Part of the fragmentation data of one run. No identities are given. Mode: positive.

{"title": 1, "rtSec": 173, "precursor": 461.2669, "mz_values": [80.049, 89.055, 90.059, 124.076, 133.083, 144.075, 155.099, 166.088, 175.095, 177.110, 188.102, 199.123, 210.114, 221.138, 232.126, 254.142, 265.160, 275.089, 385.196, 459.224, 459.254, 461.268], "intensity_values": [5, 72, 8, 5, 100, 65, 10, 71, 5, 35, 55, 8, 20, 24, 20, 14, 5, 5, 6, 6, 7, 17]}

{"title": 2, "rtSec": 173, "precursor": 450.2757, "mz_values": [80.053, 87.039, 89.055, 102.065, 111.074, 124.078, 133.083, 134.088, 146.089, 155.097, 156.112, 157.086, 168.099, 177.110, 178.109, 190.128, 199.126, 221.143, 243.150, 439.759, 448.241, 448.264], "intensity_values": [15, 13, 100, 21, 6, 31, 89, 7, 13, 37, 5, 6, 6, 55, 5, 8, 11, 6, 7, 6, 5, 6]}

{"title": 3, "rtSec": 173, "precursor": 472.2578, "mz_values": [87.039, 89.055, 133.084, 144.075, 166.090, 177.108, 187.111, 188.104, 210.116, 211.087, 221.134, 229.141, 232.126, 254.135, 283.145, 283.181, 461.265, 469.248, 469.318, 469.753, 470.252, 472.257], "intensity_values": [1, 3, 4, 2, 4, 3, 1, 2, 2, 1, 2, 1, 2, 2, 1, 2, 2, 5, 1, 8, 4, 100]}

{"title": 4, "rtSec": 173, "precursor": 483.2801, "mz_values": [89.055, 124.078, 133.083, 144.075, 155.097, 166.089, 175.096, 177.111, 178.115, 188.102, 199.124, 210.117, 221.138, 232.129, 243.152, 254.141, 276.160, 472.286, 480.256, 480.758, 481.249, 483.275], "intensity_values": [88, 7, 100, 57, 9, 87, 6, 73, 10, 80, 5, 34, 21, 33, 8, 15, 5, 10, 6, 5, 15, 24]}

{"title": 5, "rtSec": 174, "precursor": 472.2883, "mz_values": [80.050, 87.040, 89.055, 102.064, 111.070, 124.079, 131.069, 133.083, 134.086, 144.073, 146.091, 155.098, 164.103, 166.090, 177.111, 199.127, 221.137, 232.128, 243.148, 265.165, 283.178, 470.266], "intensity_values": [14, 10, 89, 28, 10, 26, 9, 100, 17, 8, 20, 43, 12, 6, 70, 15, 39, 9, 19, 12, 7, 11]}

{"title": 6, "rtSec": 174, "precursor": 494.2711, "mz_values": [89.055, 133.084, 144.073, 151.036, 166.089, 169.047, 177.108, 188.103, 210.117, 232.128, 254.142, 265.138, 276.154, 283.147, 297.125, 298.165, 483.282, 483.782, 491.262, 491.762, 492.265, 494.271], "intensity_values": [3, 1, 2, 3, 2, 1, 1, 1, 2, 1, 2, 1, 2, 2, 1, 1, 2, 1, 11, 5, 1, 100]}

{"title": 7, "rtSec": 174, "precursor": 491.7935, "mz_values": [89.056, 133.083, 134.088, 144.072, 155.097, 166.088, 177.114, 178.119, 188.100, 210.114, 219.101, 232.127, 254.139, 265.142, 283.145, 385.191, 401.175, 469.753, 483.281, 484.287, 489.218, 490.244], "intensity_values": [100, 66, 17, 16, 14, 66, 36, 14, 52, 90, 15, 38, 23, 18, 16, 36, 17, 14, 25, 14, 24, 17]}

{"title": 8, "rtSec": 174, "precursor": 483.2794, "mz_values": [89.055, 124.077, 131.065, 133.083, 134.088, 144.074, 155.095, 166.089, 177.109, 178.113, 188.102, 199.120, 210.116, 221.136, 223.129, 232.131, 243.152, 254.143, 265.166, 385.189, 481.248, 483.276], "intensity_values": [88, 16, 10, 100, 17, 74, 13, 64, 60, 12, 79, 9, 54, 20, 10, 51, 21, 19, 9, 12, 26, 42]}

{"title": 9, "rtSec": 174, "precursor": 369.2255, "mz_values": [124.079, 125.055, 151.074, 183.101, 227.098, 228.122, 239.131, 249.114, 251.121, 257.103, 265.137, 274.114, 287.158, 291.126, 309.167, 333.140, 349.194, 351.204, 352.197, 367.158, 367.208, 369.226], "intensity_values": [1, 1, 1, 2, 1, 1, 1, 1, 1, 1, 1, 1, 1, 1, 1, 1, 2, 1, 1, 2, 41, 100]}

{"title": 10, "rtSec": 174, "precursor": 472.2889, "mz_values": [87.038, 89.056, 102.063, 124.079, 133.084, 134.087, 146.093, 155.097, 159.114, 168.104, 177.111, 195.122, 199.124, 221.139, 228.084, 233.075, 261.105, 302.172, 307.189, 456.145, 469.240, 470.285], "intensity_values": [28, 100, 25, 54, 66, 10, 23, 29, 9, 10, 91, 10, 22, 13, 10, 11, 9, 10, 9, 9, 17, 24]}

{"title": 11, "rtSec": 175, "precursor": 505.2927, "mz_values": [87.039, 89.055, 102.063, 133.084, 144.075, 155.097, 166.089, 175.093, 177.111, 188.102, 199.122, 210.117, 221.138, 232.127, 233.079, 254.139, 276.156, 283.176, 293.140, 295.146, 295.187, 503.266], "intensity_values": [7, 96, 10, 100, 51, 11, 89, 8, 45, 61, 8, 48, 19, 34, 10, 15, 11, 7, 7, 7, 8, 7]}

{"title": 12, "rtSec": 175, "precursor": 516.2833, "mz_values": [109.095, 119.081, 133.083, 135.115, 145.048, 151.145, 163.058, 175.147, 177.111, 188.103, 193.157, 211.168, 212.170, 232.129, 233.077, 307.153, 505.290, 505.794, 513.275, 513.776, 514.283, 516.283], "intensity_values": [5, 4, 6, 14, 6, 2, 3, 7, 3, 5, 19, 64, 8, 3, 5, 4, 5, 3, 10, 7, 3, 100]}

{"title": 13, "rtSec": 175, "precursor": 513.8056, "mz_values": [89.056, 103.035, 127.035, 133.083, 135.114, 137.095, 144.074, 145.048, 175.149, 177.109, 188.102, 193.159, 211.169, 212.174, 233.077, 267.119, 300.986, 307.156, 505.286, 511.241, 511.286, 512.255], "intensity_values": [21, 7, 16, 19, 27, 9, 13, 11, 17, 7, 16, 26, 100, 9, 21, 10, 9, 10, 9, 7, 8, 18]}

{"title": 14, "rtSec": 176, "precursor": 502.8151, "mz_values": [89.055, 133.082, 144.073, 149.056, 166.090, 177.110, 188.100, 221.139, 233.082, 243.149, 254.138, 265.166, 267.058, 283.176, 285.061, 291.121, 295.050, 295.153, 296.050, 313.059, 459.128, 501.260], "intensity_values": [59, 46, 21, 18, 29, 34, 26, 42, 30, 12, 12, 16, 24, 11, 32, 16, 100, 14, 12, 69, 22, 41]}

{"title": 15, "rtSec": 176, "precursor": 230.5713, "mz_values": [95.045, 100.987, 105.030, 106.033, 145.017, 147.980, 149.055, 150.061, 160.990, 163.027, 179.001, 180.005, 181.036, 197.011, 207.053, 211.133, 212.107, 213.146, 215.022, 216.029, 225.064, 229.064], "intensity_values": [3, 2, 100, 10, 5, 2, 19, 18, 13, 19, 20, 3, 14, 36, 27, 3, 2, 3, 46, 4, 21, 2]}

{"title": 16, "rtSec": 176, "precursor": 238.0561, "mz_values": [90.940, 105.029, 106.035, 109.097, 137.093, 147.112, 149.059, 150.059, 159.096, 161.145, 179.109, 180.971, 182.970, 194.969, 196.953, 200.985, 201.017, 211.091, 212.983, 219.181, 220.991, 231.004], "intensity_values": [4, 100, 16, 5, 4, 6, 84, 10, 4, 5, 4, 4, 7, 7, 4, 8, 5, 8, 20, 7, 7, 7]}

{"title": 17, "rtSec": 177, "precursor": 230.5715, "mz_values": [105.030, 106.032, 145.014, 149.058, 150.061, 151.061, 160.969, 160.990, 163.027, 171.093, 179.000, 181.037, 184.004, 185.026, 197.009, 198.020, 207.052, 208.052, 212.097, 215.023, 216.025, 225.064], "intensity_values": [100, 4, 9, 18, 15, 3, 2, 11, 13, 2, 23, 6, 2, 2, 17, 3, 15, 3, 4, 37, 3, 17]}

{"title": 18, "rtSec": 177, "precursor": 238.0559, "mz_values": [81.067, 105.030, 106.900, 121.063, 143.104, 145.110, 146.041, 149.056, 150.061, 157.105, 161.098, 163.077, 175.120, 198.993, 207.096, 212.980, 213.983, 219.096, 221.114, 221.150, 229.103, 230.995], "intensity_values": [16, 98, 10, 9, 9, 10, 10, 100, 42, 12, 9, 12, 9, 11, 10, 50, 22, 13, 30, 23, 12, 23]}

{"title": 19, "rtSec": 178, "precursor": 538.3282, "mz_values": [87.039, 89.055, 102.062, 124.078, 133.083, 146.091, 155.096, 177.111, 188.098, 190.117, 199.125, 221.133, 230.068, 243.154, 265.167, 333.167, 385.195, 535.272, 535.323, 535.801, 536.296, 536.802], "intensity_values": [9, 52, 13, 16, 100, 14, 28, 52, 6, 6, 29, 24, 6, 15, 6, 6, 10, 7, 10, 8, 8, 6]}

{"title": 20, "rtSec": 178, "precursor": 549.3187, "mz_values": [87.039, 89.055, 117.083, 133.083, 144.076, 166.088, 177.109, 188.101, 210.117, 221.138, 232.129, 233.077, 243.154, 254.139, 337.105, 337.161, 338.111, 339.113, 339.148, 471.182, 538.329, 546.302], "intensity_values": [3, 18, 3, 33, 14, 15, 12, 16, 8, 11, 6, 11, 3, 4, 100, 10, 19, 3, 5, 6, 3, 4]}

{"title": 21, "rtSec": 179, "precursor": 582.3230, "mz_values": [89.055, 133.083, 166.088, 177.112, 188.102, 210.118, 219.119, 232.130, 233.077, 254.144, 298.168, 355.118, 365.141, 369.227, 370.226, 571.332, 571.832, 572.338, 579.311, 579.837, 580.349, 582.323], "intensity_values": [1, 4, 3, 1, 2, 2, 1, 1, 1, 1, 1, 1, 1, 2, 1, 4, 2, 1, 5, 5, 4, 100]}

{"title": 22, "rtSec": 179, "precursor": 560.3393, "mz_values": [87.040, 89.055, 102.066, 124.078, 133.083, 155.099, 177.110, 188.103, 199.124, 221.138, 233.080, 243.149, 265.164, 337.109, 349.163, 351.178, 351.210, 385.189, 386.193, 549.320, 557.310, 557.827], "intensity_values": [12, 58, 6, 14, 100, 27, 73, 10, 26, 34, 6, 10, 14, 7, 7, 16, 10, 27, 7, 6, 14, 10]}

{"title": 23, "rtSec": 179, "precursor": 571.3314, "mz_values": [89.054, 133.084, 144.075, 166.088, 175.095, 177.110, 184.071, 188.100, 210.116, 221.138, 232.130, 254.148, 276.156, 283.174, 365.135, 401.161, 567.802, 568.293, 568.803, 569.300, 569.334, 571.330], "intensity_values": [76, 100, 50, 57, 13, 65, 12, 55, 49, 44, 33, 11, 19, 12, 16, 19, 19, 26, 12, 11, 19, 27]}

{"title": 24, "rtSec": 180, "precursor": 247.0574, "mz_values": [99.078, 143.106, 144.104, 149.055, 172.075, 181.094, 186.051, 186.074, 195.057, 199.064, 199.818, 206.127, 209.963, 211.077, 218.106, 226.075, 228.124, 229.068, 235.106, 239.158, 245.041, 247.058], "intensity_values": [6, 3, 4, 7, 5, 5, 8, 4, 6, 5, 7, 6, 5, 5, 7, 4, 4, 6, 6, 4, 5, 100]}

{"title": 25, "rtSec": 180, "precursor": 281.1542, "mz_values": [107.045, 108.049, 121.064, 133.063, 134.064, 143.082, 145.059, 147.078, 148.085, 159.117, 161.095, 185.078, 187.110, 188.113, 196.075, 199.148, 207.064, 227.126, 262.149, 263.165, 265.141, 279.159], "intensity_values": [100, 6, 13, 69, 7, 5, 8, 35, 5, 6, 14, 5, 69, 9, 7, 6, 9, 5, 7, 12, 9, 25]}

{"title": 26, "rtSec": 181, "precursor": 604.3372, "mz_values": [80.051, 87.040, 89.054, 102.065, 124.078, 131.070, 133.083, 155.098, 177.111, 199.124, 221.139, 243.153, 337.106, 349.162, 351.179, 351.207, 353.218, 593.845, 601.326, 601.851, 602.349, 604.335], "intensity_values": [4, 4, 21, 6, 5, 4, 33, 6, 27, 8, 14, 8, 3, 3, 5, 3, 3, 3, 4, 7, 6, 100]}

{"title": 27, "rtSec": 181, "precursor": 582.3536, "mz_values": [87.041, 89.054, 102.063, 124.075, 133.084, 144.075, 149.057, 177.110, 199.126, 221.131, 243.153, 265.140, 267.157, 295.158, 323.150, 323.186, 325.203, 337.102, 385.191, 571.325, 579.341, 580.340], "intensity_values": [20, 52, 21, 15, 96, 22, 15, 100, 30, 24, 21, 15, 19, 20, 29, 15, 16, 17, 16, 15, 28, 15]}

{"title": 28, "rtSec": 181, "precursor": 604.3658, "mz_values": [87.039, 89.055, 102.063, 124.078, 131.068, 133.084, 155.097, 177.111, 199.124, 221.138, 265.165, 277.103, 283.167, 309.189, 347.186, 349.199, 351.183, 351.219, 365.140, 367.209, 602.308, 602.354], "intensity_values": [22, 64, 20, 13, 12, 100, 26, 51, 62, 30, 11, 79, 12, 14, 10, 13, 13, 36, 15, 11, 14, 19]}

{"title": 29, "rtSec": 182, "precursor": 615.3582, "mz_values": [89.056, 133.047, 133.082, 144.074, 166.088, 177.112, 188.099, 210.114, 221.143, 232.128, 254.144, 277.101, 283.168, 298.170, 307.170, 317.117, 417.153, 612.329, 613.245, 613.276, 613.351, 615.350], "intensity_values": [79, 20, 100, 27, 59, 53, 53, 29, 24, 34, 27, 58, 60, 18, 26, 17, 37, 33, 20, 18, 33, 35]}

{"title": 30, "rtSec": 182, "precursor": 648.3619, "mz_values": [89.056, 133.083, 144.075, 155.099, 177.112, 178.111, 221.137, 243.150, 254.141, 276.158, 277.106, 335.185, 337.104, 367.207, 391.207, 393.189, 443.194, 637.379, 645.351, 645.886, 646.380, 648.363], "intensity_values": [5, 10, 4, 3, 10, 3, 4, 2, 2, 2, 3, 3, 10, 4, 2, 3, 4, 2, 3, 10, 6, 100]}

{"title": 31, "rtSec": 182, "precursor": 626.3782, "mz_values": [89.054, 102.065, 133.082, 155.095, 175.090, 177.111, 199.122, 221.139, 265.165, 279.156, 283.167, 346.260, 365.138, 367.174, 367.213, 369.229, 622.039, 623.032, 623.312, 623.876, 624.031, 624.329], "intensity_values": [12, 4, 22, 9, 5, 26, 10, 9, 5, 5, 5, 4, 4, 4, 7, 6, 5, 100, 4, 4, 33, 4]}

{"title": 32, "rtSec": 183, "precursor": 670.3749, "mz_values": [83.044, 133.085, 144.072, 149.097, 166.087, 177.112, 188.104, 210.111, 220.087, 254.139, 343.106, 346.260, 351.207, 354.207, 367.180, 397.190, 659.380, 659.877, 667.369, 667.896, 668.408, 670.374], "intensity_values": [2, 4, 2, 3, 3, 5, 3, 2, 2, 4, 2, 6, 2, 2, 2, 2, 4, 3, 8, 9, 4, 100]}

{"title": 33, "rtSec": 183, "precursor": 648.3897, "mz_values": [87.039, 89.054, 124.077, 133.083, 155.096, 166.091, 177.110, 199.122, 221.133, 223.143, 243.152, 265.146, 303.121, 333.180, 335.183, 337.103, 346.260, 372.728, 395.226, 645.357, 645.886, 646.343], "intensity_values": [24, 63, 19, 100, 49, 15, 67, 25, 28, 14, 30, 14, 16, 15, 29, 78, 57, 14, 15, 18, 39, 17]}

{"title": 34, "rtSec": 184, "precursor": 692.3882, "mz_values": [89.056, 133.082, 161.096, 165.090, 166.089, 175.094, 177.112, 346.261, 349.193, 351.207, 365.176, 367.213, 369.219, 383.204, 626.952, 681.394, 689.372, 689.905, 690.321, 690.377, 690.419, 692.387], "intensity_values": [7, 14, 3, 4, 5, 3, 11, 17, 3, 7, 3, 3, 5, 3, 3, 5, 10, 18, 3, 3, 10, 100]}

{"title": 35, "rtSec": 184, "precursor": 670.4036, "mz_values": [89.055, 97.060, 119.084, 133.082, 151.072, 155.096, 177.109, 221.137, 243.152, 265.154, 323.185, 346.261, 349.202, 367.171, 367.210, 369.222, 397.219, 649.205, 667.355, 667.887, 668.365, 668.407], "intensity_values": [48, 22, 35, 66, 23, 53, 100, 45, 43, 37, 24, 33, 22, 22, 21, 43, 39, 23, 40, 47, 45, 50]}

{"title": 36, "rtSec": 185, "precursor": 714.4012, "mz_values": [89.058, 133.081, 166.087, 177.108, 193.121, 363.182, 365.203, 366.195, 367.209, 369.139, 369.227, 370.230, 385.190, 403.174, 629.158, 703.409, 704.419, 711.394, 711.924, 712.402, 712.419, 714.401], "intensity_values": [5, 7, 4, 6, 4, 3, 3, 3, 11, 3, 29, 5, 7, 4, 3, 4, 4, 10, 10, 7, 8, 100]}

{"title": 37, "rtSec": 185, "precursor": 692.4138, "mz_values": [83.046, 89.055, 97.062, 141.089, 165.091, 177.107, 199.126, 221.122, 239.130, 293.212, 346.257, 349.164, 349.201, 365.140, 365.199, 367.206, 369.230, 393.211, 435.236, 438.263, 689.915, 690.408], "intensity_values": [46, 44, 47, 41, 48, 90, 56, 41, 44, 59, 48, 78, 60, 48, 76, 98, 100, 47, 75, 41, 77, 60]}

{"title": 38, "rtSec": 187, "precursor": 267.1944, "mz_values": [92.055, 99.077, 107.047, 109.100, 135.065, 137.054, 147.116, 151.110, 152.107, 181.090, 184.125, 201.078, 203.171, 207.016, 207.100, 216.117, 221.122, 245.097, 247.157, 249.094, 249.187, 256.116], "intensity_values": [43, 66, 39, 41, 38, 36, 35, 77, 36, 36, 39, 45, 41, 45, 64, 54, 42, 45, 38, 42, 100, 35]}

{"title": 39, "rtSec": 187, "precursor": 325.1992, "mz_values": [99.039, 113.056, 119.083, 125.091, 145.061, 149.055, 157.097, 163.111, 165.095, 187.111, 221.114, 239.125, 257.137, 265.141, 271.171, 291.197, 307.197, 309.201, 323.139, 323.183, 323.232, 325.199], "intensity_values": [8, 7, 7, 6, 6, 6, 6, 5, 6, 5, 34, 13, 6, 6, 6, 11, 14, 7, 5, 43, 7, 100]}

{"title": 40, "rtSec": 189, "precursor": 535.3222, "mz_values": [87.039, 89.056, 102.063, 124.078, 133.082, 142.090, 144.076, 146.091, 155.097, 166.085, 177.112, 188.102, 199.121, 221.133, 236.148, 249.108, 307.190, 309.164, 323.156, 325.126, 533.278, 535.324], "intensity_values": [29, 100, 28, 40, 69, 14, 22, 15, 46, 18, 42, 15, 36, 28, 12, 32, 14, 12, 18, 13, 28, 37]}

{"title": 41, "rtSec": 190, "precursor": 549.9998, "mz_values": [80.050, 87.041, 89.055, 102.065, 111.073, 124.080, 133.083, 134.084, 155.098, 177.112, 188.103, 221.138, 233.081, 265.141, 323.144, 337.106, 337.195, 338.104, 339.184, 351.137, 547.283, 548.306], "intensity_values": [15, 7, 38, 8, 8, 7, 48, 8, 23, 26, 6, 12, 17, 8, 8, 100, 6, 18, 6, 6, 16, 11]}

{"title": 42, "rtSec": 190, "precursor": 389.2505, "mz_values": [93.068, 111.109, 153.093, 193.078, 199.139, 203.126, 217.087, 231.154, 235.163, 247.029, 249.151, 273.191, 293.215, 297.171, 327.082, 328.091, 355.169, 369.164, 387.139, 387.197, 387.232, 389.251], "intensity_values": [1, 1, 1, 1, 1, 2, 1, 1, 1, 1, 1, 1, 2, 1, 1, 1, 1, 2, 2, 3, 2, 100]}

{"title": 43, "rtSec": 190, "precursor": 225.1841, "mz_values": [79.047, 85.060, 93.061, 95.072, 97.060, 109.099, 111.075, 111.090, 121.100, 139.070, 161.095, 163.112, 163.150, 169.087, 191.102, 201.095, 204.026, 206.163, 207.150, 209.154, 217.087, 225.186], "intensity_values": [11, 14, 12, 8, 16, 12, 15, 11, 20, 13, 8, 11, 8, 12, 12, 9, 11, 8, 9, 11, 10, 100]}

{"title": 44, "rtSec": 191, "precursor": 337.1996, "mz_values": [109.061, 113.091, 133.096, 171.109, 179.101, 184.077, 191.107, 222.031, 225.212, 230.125, 235.138, 246.124, 258.215, 293.176, 295.048, 314.665, 331.212, 335.127, 335.155, 335.180, 335.212, 337.199], "intensity_values": [1, 2, 1, 1, 1, 1, 1, 1, 1, 1, 1, 1, 1, 2, 1, 1, 1, 2, 3, 9, 3, 100]}

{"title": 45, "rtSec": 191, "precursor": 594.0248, "mz_values": [89.055, 111.075, 124.078, 133.084, 155.096, 166.089, 177.111, 188.106, 199.122, 221.139, 253.139, 263.090, 279.165, 337.106, 338.196, 352.219, 367.152, 367.181, 533.261, 591.332, 592.280, 592.326], "intensity_values": [62, 15, 39, 100, 17, 13, 49, 14, 46, 42, 14, 18, 16, 28, 16, 14, 25, 18, 15, 17, 15, 16]}

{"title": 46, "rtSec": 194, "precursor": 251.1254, "mz_values": [85.060, 108.083, 119.083, 121.062, 121.102, 163.014, 169.123, 175.111, 175.147, 177.120, 189.113, 197.080, 205.158, 215.138, 217.150, 229.076, 233.149, 235.131, 235.164, 244.125, 245.063, 251.124], "intensity_values": [4, 4, 4, 6, 4, 7, 5, 10, 5, 5, 5, 4, 7, 5, 7, 6, 7, 5, 5, 5, 5, 100]}

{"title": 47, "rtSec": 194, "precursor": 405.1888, "mz_values": [99.042, 127.111, 155.106, 193.160, 203.141, 213.111, 217.100, 227.130, 228.120, 233.077, 235.135, 241.169, 290.166, 304.257, 357.683, 373.208, 375.202, 387.202, 390.235, 399.749, 403.210, 405.189], "intensity_values": [3, 3, 3, 3, 3, 3, 6, 5, 4, 13, 3, 3, 4, 3, 3, 3, 3, 8, 4, 3, 14, 100]}

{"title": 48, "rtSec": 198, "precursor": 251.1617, "mz_values": [81.069, 92.046, 96.086, 121.099, 125.095, 135.119, 136.119, 149.121, 151.068, 154.084, 165.063, 177.959, 180.067, 205.158, 206.097, 219.067, 222.095, 233.154, 233.970, 235.175, 249.187, 251.162], "intensity_values": [3, 3, 3, 4, 2, 4, 3, 3, 2, 3, 2, 3, 5, 3, 3, 2, 3, 9, 3, 3, 10, 100]}

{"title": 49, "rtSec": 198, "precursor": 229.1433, "mz_values": [81.066, 91.050, 103.035, 105.034, 109.076, 109.096, 119.083, 133.059, 149.057, 155.100, 159.969, 163.941, 173.113, 184.101, 191.088, 193.095, 208.077, 211.145, 213.102, 213.162, 216.059, 229.146], "intensity_values": [8, 7, 11, 16, 10, 21, 9, 9, 14, 22, 11, 16, 20, 8, 9, 8, 9, 10, 7, 8, 8, 100]}

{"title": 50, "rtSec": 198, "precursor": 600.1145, "mz_values": [87.037, 89.055, 102.066, 125.096, 133.083, 145.095, 146.093, 155.098, 177.112, 199.124, 243.149, 254.146, 293.215, 349.201, 351.213, 369.180, 385.182, 498.273, 566.278, 597.359, 598.321, 598.367], "intensity_values": [24, 100, 17, 17, 69, 18, 21, 35, 88, 55, 21, 21, 21, 17, 17, 20, 18, 18, 15, 46, 17, 18]}

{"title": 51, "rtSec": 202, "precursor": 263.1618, "mz_values": [97.059, 119.079, 121.099, 131.075, 133.097, 141.113, 149.060, 149.101, 150.059, 155.104, 157.072, 171.057, 173.046, 219.138, 219.176, 223.132, 233.104, 233.170, 239.013, 247.169, 261.109, 263.162], "intensity_values": [1, 1, 2, 1, 1, 1, 1, 1, 1, 1, 2, 1, 1, 1, 2, 1, 1, 1, 1, 1, 36, 100]}

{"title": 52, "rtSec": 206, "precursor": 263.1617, "mz_values": [105.031, 121.100, 261.109, 263.161], "intensity_values": [1, 2, 68, 100]}

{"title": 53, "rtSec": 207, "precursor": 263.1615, "mz_values": [139.066, 261.109, 263.162], "intensity_values": [2, 100, 85]}

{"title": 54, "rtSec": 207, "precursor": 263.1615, "mz_values": [139.069, 157.100, 170.990, 176.115, 212.084, 212.107, 235.054, 245.116, 247.100, 261.056, 261.109, 263.161], "intensity_values": [1, 1, 1, 1, 1, 1, 1, 2, 1, 1, 48, 100]}

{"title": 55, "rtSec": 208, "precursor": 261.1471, "mz_values": [139.070, 261.146], "intensity_values": [3, 100]}

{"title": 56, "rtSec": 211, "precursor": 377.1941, "mz_values": [123.041, 135.110, 149.060, 155.108, 158.064, 161.102, 163.110, 171.103, 195.113, 205.126, 229.822, 261.105, 262.109, 275.240, 291.172, 319.155, 324.659, 333.180, 370.153, 375.184, 375.212, 377.195], "intensity_values": [6, 6, 6, 4, 4, 6, 6, 6, 4, 5, 5, 7, 4, 5, 4, 5, 4, 6, 4, 16, 18, 100]}

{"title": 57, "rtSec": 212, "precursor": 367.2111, "mz_values": [99.040, 133.106, 163.111, 165.129, 171.106, 183.097, 197.115, 217.068, 237.163, 255.080, 277.220, 303.155, 347.190, 347.224, 348.219, 349.147, 349.195, 351.257, 365.138, 365.195, 365.230, 367.208], "intensity_values": [8, 5, 4, 4, 4, 4, 4, 4, 5, 4, 8, 6, 6, 5, 4, 10, 5, 4, 50, 21, 23, 100]}

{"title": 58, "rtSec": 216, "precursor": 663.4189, "mz_values": [173.116, 213.149, 295.226, 317.205, 333.172, 334.178, 335.219, 336.222, 337.105, 349.145, 349.195, 351.186, 352.189, 353.230, 354.234, 369.195, 370.204, 627.398, 645.404, 646.410, 661.398, 663.414], "intensity_values": [6, 4, 2, 5, 20, 4, 76, 15, 5, 2, 7, 73, 13, 100, 11, 23, 3, 5, 11, 3, 3, 19]}

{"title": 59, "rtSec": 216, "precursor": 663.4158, "mz_values": [155.102, 173.115, 317.204, 333.174, 335.219, 336.225, 337.107, 349.154, 349.200, 351.187, 352.190, 352.213, 353.230, 354.233, 367.175, 369.195, 370.208, 627.392, 645.406, 646.400, 661.400, 663.407], "intensity_values": [11, 9, 4, 25, 52, 10, 6, 4, 9, 71, 15, 12, 100, 15, 4, 26, 4, 5, 11, 3, 5, 21]}

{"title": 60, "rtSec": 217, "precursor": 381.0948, "mz_values": [93.068, 99.042, 131.081, 137.097, 177.081, 179.103, 195.098, 228.095, 233.079, 234.090, 254.206, 265.095, 265.157, 284.071, 316.262, 333.214, 341.183, 345.196, 379.172, 379.207, 379.243, 381.095], "intensity_values": [2, 2, 2, 2, 2, 2, 3, 2, 43, 2, 2, 2, 2, 3, 2, 2, 2, 4, 4, 17, 8, 100]}

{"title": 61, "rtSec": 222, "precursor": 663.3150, "mz_values": [125.094, 331.197, 333.205, 334.205, 337.106, 337.197, 337.230, 349.169, 349.196, 350.173, 350.204, 351.182, 351.214, 353.098, 353.195, 353.231, 354.100, 367.180, 368.182, 643.391, 660.383, 661.394], "intensity_values": [6, 5, 100, 22, 19, 7, 7, 16, 18, 8, 9, 16, 18, 44, 10, 27, 6, 33, 12, 7, 10, 26]}

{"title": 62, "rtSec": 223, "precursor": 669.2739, "mz_values": [227.143, 228.149, 315.184, 333.203, 334.211, 336.217, 337.107, 338.104, 353.101, 361.196, 429.187, 489.217, 490.206, 549.229, 550.233, 609.251, 610.253, 611.258, 653.382, 667.280, 667.374, 669.272], "intensity_values": [4, 2, 1, 4, 2, 1, 5, 2, 3, 2, 2, 6, 1, 10, 2, 25, 8, 3, 2, 2, 3, 100]}

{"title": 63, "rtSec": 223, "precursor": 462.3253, "mz_values": [123.077, 151.096, 183.069, 193.077, 233.072, 253.142, 261.136, 272.192, 290.210, 291.128, 291.199, 333.171, 347.173, 371.204, 387.176, 401.224, 403.243, 405.185, 433.203, 448.319, 460.272, 462.319], "intensity_values": [15, 16, 16, 28, 20, 15, 18, 21, 100, 15, 15, 20, 20, 17, 19, 15, 16, 25, 15, 24, 33, 28]}

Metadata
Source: Homo sapiens
Acquired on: maXis
Clinical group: healthy
Material: skin
Project: DrugMetabolism
Tags: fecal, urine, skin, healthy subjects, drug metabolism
